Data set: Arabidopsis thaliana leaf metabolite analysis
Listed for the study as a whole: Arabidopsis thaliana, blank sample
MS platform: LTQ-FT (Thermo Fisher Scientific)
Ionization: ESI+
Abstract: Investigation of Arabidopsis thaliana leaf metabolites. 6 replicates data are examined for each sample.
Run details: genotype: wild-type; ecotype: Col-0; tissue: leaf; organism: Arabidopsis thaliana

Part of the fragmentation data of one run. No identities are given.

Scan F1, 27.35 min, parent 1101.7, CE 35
strong (>30%): 1043.4 666.3 665.3
medium (5-30%): 1084.6 1083.5 1044.4 892.5 891.8 834.4 647.3 607.2 486.2 485.3
weak (<5%): 988.5 970.4 859.4 746.3 745.3 648.3 632.3 608.3 598.4 536.4 514.3 504.1 372.1 357.3 339.1

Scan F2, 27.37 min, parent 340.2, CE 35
strong (>30%): 304.8 231.0
medium (5-30%): 305.9 287.0 249.0
weak (<5%): 288.0 266.1 248.4 127.2 105.1

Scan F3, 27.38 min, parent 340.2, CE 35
strong (>30%): 304.9
medium (5-30%): 305.9 304.2 287.1 249.0 231.0
weak (<5%): 288.2 248.2 232.1 127.1 105.1

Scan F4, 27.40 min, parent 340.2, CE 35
strong (>30%): 304.8
medium (5-30%): 305.9 287.0 248.9 231.0
weak (<5%): 127.2 105.2

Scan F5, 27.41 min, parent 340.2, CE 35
strong (>30%): 304.8
medium (5-30%): 306.0 287.0 249.0 231.0
weak (<5%): 288.0 248.3 232.1 127.2 105.1

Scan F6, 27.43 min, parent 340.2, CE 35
strong (>30%): 304.9 231.0
medium (5-30%): 305.9 304.2 287.0 249.1
weak (<5%): 288.0 248.3 232.1 127.1 105.2

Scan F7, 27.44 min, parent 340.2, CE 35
strong (>30%): 304.9
medium (5-30%): 305.9 304.2 287.0 249.0 231.0
weak (<5%): 248.2 232.0 127.1 105.1

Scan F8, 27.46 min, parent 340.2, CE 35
strong (>30%): 304.8
medium (5-30%): 306.0 287.0 249.0 231.0
weak (<5%): 288.1 248.3 232.1 127.2 105.2

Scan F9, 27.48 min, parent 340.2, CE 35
strong (>30%): 304.9 230.9
medium (5-30%): 305.9 287.0 249.0
weak (<5%): 288.1 248.2 127.2 105.2

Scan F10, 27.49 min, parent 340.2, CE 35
strong (>30%): 304.9 231.0
medium (5-30%): 306.0 304.3 286.9 249.1
weak (<5%): 288.1 266.1 248.4 232.0 127.1 105.2

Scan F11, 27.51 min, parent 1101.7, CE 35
strong (>30%): 1043.4 665.3
medium (5-30%): 1084.7 1083.6 1044.7 892.3 891.4 666.3 648.3 647.2 607.3 486.2 485.2 339.3
weak (<5%): 988.5 971.4 893.3 859.3 834.0 745.4 632.3 608.1 598.4 536.0 514.3 487.1 391.3 372.1

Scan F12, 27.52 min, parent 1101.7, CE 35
strong (>30%): 1043.4 665.2
medium (5-30%): 1084.5 1083.6 1044.5 892.4 859.5 666.2 648.3 647.3 607.2 486.2 485.3 339.2
weak (<5%): 1078.4 988.4 970.4 937.6 893.3 891.5 834.4 745.2 637.3 632.3 608.3 598.2 536.2 514.3 504.2 372.2 357.1

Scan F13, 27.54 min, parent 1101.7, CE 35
strong (>30%): 665.3
medium (5-30%): 1084.7 1083.6 1044.5 1043.4 892.3 666.4 648.3 647.2 607.2 486.2 485.3 339.3
weak (<5%): 988.6 971.5 970.4 891.4 875.3 873.5 859.3 834.3 745.6 632.2 608.3 598.4 536.1 514.1 504.3 391.1

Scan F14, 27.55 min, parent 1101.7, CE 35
strong (>30%): 1043.4 666.4 665.3
medium (5-30%): 1084.6 1083.7 1044.5 892.3 648.4 647.3 607.2 486.3 485.3 339.2
weak (<5%): 1073.5 988.5 971.7 893.4 891.4 875.1 873.8 859.1 834.3 745.5 632.4 608.4 598.4 536.2 504.3 391.3 372.2

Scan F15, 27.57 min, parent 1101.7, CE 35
strong (>30%): 1043.4 665.3
medium (5-30%): 1084.7 1083.6 1044.5 892.4 891.5 666.2 648.4 647.3 607.2 504.2 486.2 485.2 339.3
weak (<5%): 989.5 988.4 970.3 859.4 834.3 745.3 632.3 608.3 598.4 536.3 514.1 391.3

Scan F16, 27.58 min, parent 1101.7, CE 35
strong (>30%): 1043.4 665.3
medium (5-30%): 1084.7 1083.6 1044.5 892.3 891.5 666.3 648.3 647.3 607.2 504.2 486.2 485.3 339.2
weak (<5%): 988.7 970.4 859.5 834.3 745.3 632.4 608.4 536.2 514.2 391.3

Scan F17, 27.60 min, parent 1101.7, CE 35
strong (>30%): 1043.5 665.3
medium (5-30%): 1084.6 1083.5 1044.4 892.3 859.5 666.3 648.3 647.3 607.2 536.4 504.3 486.2 485.3 339.1
weak (<5%): 1042.9 988.4 970.3 891.4 834.4 745.3 712.2 633.3 632.4 608.3 514.2 372.1 357.3

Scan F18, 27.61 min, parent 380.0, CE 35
strong (>30%): 311.9 311.0 310.0
medium (5-30%): 313.0

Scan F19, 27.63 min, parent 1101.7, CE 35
strong (>30%): 1043.4 665.2
medium (5-30%): 1084.7 1083.6 1044.4 892.4 891.5 834.4 666.4 648.3 647.2 632.2 607.2 486.3 485.3
weak (<5%): 1040.8 970.6 893.4 859.4 833.2 745.2 514.2 504.2 391.2 372.3 357.1 339.2

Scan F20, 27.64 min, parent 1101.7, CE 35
strong (>30%): 666.3 665.3
medium (5-30%): 1084.5 1083.5 1044.4 1043.4 893.3 892.3 648.3 647.3 607.2 486.4 485.4
weak (<5%): 1085.5 1041.1 988.4 970.5 891.3 859.6 834.3 745.3 667.4 632.3 608.3 598.5 504.2 487.3 391.2 339.1

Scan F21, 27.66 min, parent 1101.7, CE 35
strong (>30%): 1043.4 665.3
medium (5-30%): 1084.6 1083.6 1044.5 892.3 834.3 666.3 648.4 647.3 607.2 486.2 485.3 339.2
weak (<5%): 970.4 893.4 891.3 859.4 745.4 632.4 619.4 536.1 514.3 504.2 391.2

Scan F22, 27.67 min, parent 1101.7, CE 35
strong (>30%): 1043.4 665.2
medium (5-30%): 1084.5 1083.5 1044.5 892.4 666.3 648.3 647.3 607.3 486.3 485.2
weak (<5%): 1087.1 988.5 971.2 970.4 893.4 891.5 859.3 834.5 833.8 746.4 745.4 632.3 598.4 536.1 514.3 504.3 391.2 339.2

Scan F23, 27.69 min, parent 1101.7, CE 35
strong (>30%): 1043.4 665.3
medium (5-30%): 1084.5 1083.5 1044.5 892.4 891.4 666.3 648.2 647.2 607.2 486.3 485.3 339.2
weak (<5%): 1073.3 970.8 893.4 873.7 859.4 834.4 746.3 632.6 598.4 536.2 514.2 504.4 391.2 372.2 357.1

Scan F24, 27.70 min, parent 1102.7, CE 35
strong (>30%): 1043.5 666.3 665.3
medium (5-30%): 1084.6 1083.6 1044.4 893.4 892.4 891.5 834.5 648.3 647.3 607.3 536.2 486.3 485.2 339.1
weak (<5%): 1085.7 988.4 970.4 859.4 746.4 745.4 667.4 649.5 633.3 632.3 608.4 598.1 504.4

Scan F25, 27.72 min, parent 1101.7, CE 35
strong (>30%): 1043.4 665.3
medium (5-30%): 1084.5 1083.6 1044.6 892.4 666.3 648.4 647.3 607.2 486.4 485.3
weak (<5%): 971.2 970.4 891.3 874.6 859.4 834.4 745.4 632.2 608.4 598.4 514.4 504.2 391.2 339.2

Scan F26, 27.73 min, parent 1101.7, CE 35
strong (>30%): 1043.4 665.3
medium (5-30%): 1084.6 1083.5 1044.5 892.4 891.6 834.3 666.4 648.3 647.2 632.3 607.2 504.3 486.3 485.3 339.2
weak (<5%): 1073.6 1058.2 988.4 970.5 875.3 874.1 859.3 746.1 745.2 608.4 598.2 536.3 514.3 391.3

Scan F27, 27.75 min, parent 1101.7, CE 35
strong (>30%): 1043.4 665.3
medium (5-30%): 1084.6 1083.6 1044.4 892.3 891.4 745.3 666.3 648.3 647.2 607.3 504.3 486.3 485.3 339.2
weak (<5%): 1074.2 988.4 859.2 834.3 637.3 632.3 619.3 536.3 514.2 391.3

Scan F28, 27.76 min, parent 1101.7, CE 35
strong (>30%): 665.2
medium (5-30%): 1084.5 1083.6 1044.4 1043.4 892.4 834.3 666.3 648.2 647.2 607.3 486.2 485.3 339.3
weak (<5%): 1042.8 1027.8 989.4 988.5 971.6 970.3 893.5 891.5 745.3 712.5 637.5 633.2 632.2 599.5 598.2 536.3 504.3 391.3

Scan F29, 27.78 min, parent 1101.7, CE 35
strong (>30%): 1083.6 1043.3 665.3
medium (5-30%): 1084.7 1044.5 892.4 666.3 647.3 632.4 607.3 486.3 485.3
weak (<5%): 1073.6 988.5 893.4 891.5 874.6 859.2 834.4 745.4 648.3 637.4 598.3 536.3 514.4 504.3 391.3 339.2

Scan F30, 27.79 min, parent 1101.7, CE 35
strong (>30%): 665.3
medium (5-30%): 1084.6 1083.5 1044.4 1043.4 892.4 666.2 648.4 647.3 607.3 486.2 485.3
weak (<5%): 893.5 891.4 874.6 873.4 859.4 834.2 745.1 633.3 632.1 619.3 608.4 598.4 536.2 514.3 391.3 339.3

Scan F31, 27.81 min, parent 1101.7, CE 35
strong (>30%): 1043.4 666.3 665.3
medium (5-30%): 1085.6 1084.6 1083.5 1044.5 892.5 891.7 834.3 745.3 667.2 648.3 647.3 632.3 607.3 514.4 486.2 485.2 339.3
weak (<5%): 988.6 970.3 893.4 859.2 835.3 778.1 747.2 746.3 608.5 598.2 536.5 504.2 487.2 456.2 391.3 357.3

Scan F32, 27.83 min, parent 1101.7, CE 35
strong (>30%): 1043.4 665.3
medium (5-30%): 1084.6 1083.6 1044.4 892.4 859.3 834.3 666.3 648.4 647.2 607.3 486.3 485.3 339.2
weak (<5%): 1082.6 988.4 971.5 970.3 893.5 778.5 745.4 632.3 608.2 598.3 504.3 487.4 391.3

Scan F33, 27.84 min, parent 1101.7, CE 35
strong (>30%): 1043.4 665.3
medium (5-30%): 1084.6 1083.6 1044.3 892.4 891.7 666.4 648.4 647.2 607.3 486.2 485.3
weak (<5%): 988.5 971.4 970.4 893.4 875.6 874.3 859.3 834.4 833.6 632.3 608.4 598.4 535.9 514.3 505.2 504.2 339.1

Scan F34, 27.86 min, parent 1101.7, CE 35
strong (>30%): 1043.4 665.3
medium (5-30%): 1084.7 1083.6 1044.8 892.4 891.6 859.3 745.4 666.4 648.3 647.3 607.3 486.3 485.3 339.3
weak (<5%): 1081.0 1073.6 1069.8 988.5 834.1 632.3 608.2 536.4 504.2 487.1 391.1 372.2

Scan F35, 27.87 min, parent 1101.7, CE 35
strong (>30%): 1043.4 665.2
medium (5-30%): 1084.6 1083.6 892.3 891.5 666.3 648.4 647.3 607.3 486.2 485.3
weak (<5%): 1044.6 988.3 970.3 859.4 834.4 745.3 632.2 536.2 514.3 504.3 391.2 339.3

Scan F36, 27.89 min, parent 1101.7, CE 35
strong (>30%): 1043.4 665.3
medium (5-30%): 1084.6 1083.5 1044.6 892.5 666.4 647.3 607.2 486.3 485.3
weak (<5%): 1073.5 988.5 971.6 891.4 874.3 859.4 834.4 745.3 648.4 632.2 619.2 536.2 514.3 504.2 391.3 372.2 339.2

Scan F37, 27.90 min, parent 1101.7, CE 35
strong (>30%): 1043.4 665.3
medium (5-30%): 1084.8 1083.6 892.5 891.6 666.4 648.3 647.3 607.3 486.3 485.3 339.1
weak (<5%): 1044.5 988.3 970.6 875.2 859.1 834.4 810.7 745.3 637.2 632.3 608.3 536.5 514.3 504.3

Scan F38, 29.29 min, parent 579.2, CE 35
strong (>30%): 433.0
medium (5-30%): 287.0
weak (<5%): 434.0

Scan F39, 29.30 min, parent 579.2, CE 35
strong (>30%): 433.0
medium (5-30%): 287.1
weak (<5%): 434.0

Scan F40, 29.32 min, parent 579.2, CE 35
strong (>30%): 433.0
medium (5-30%): 287.1
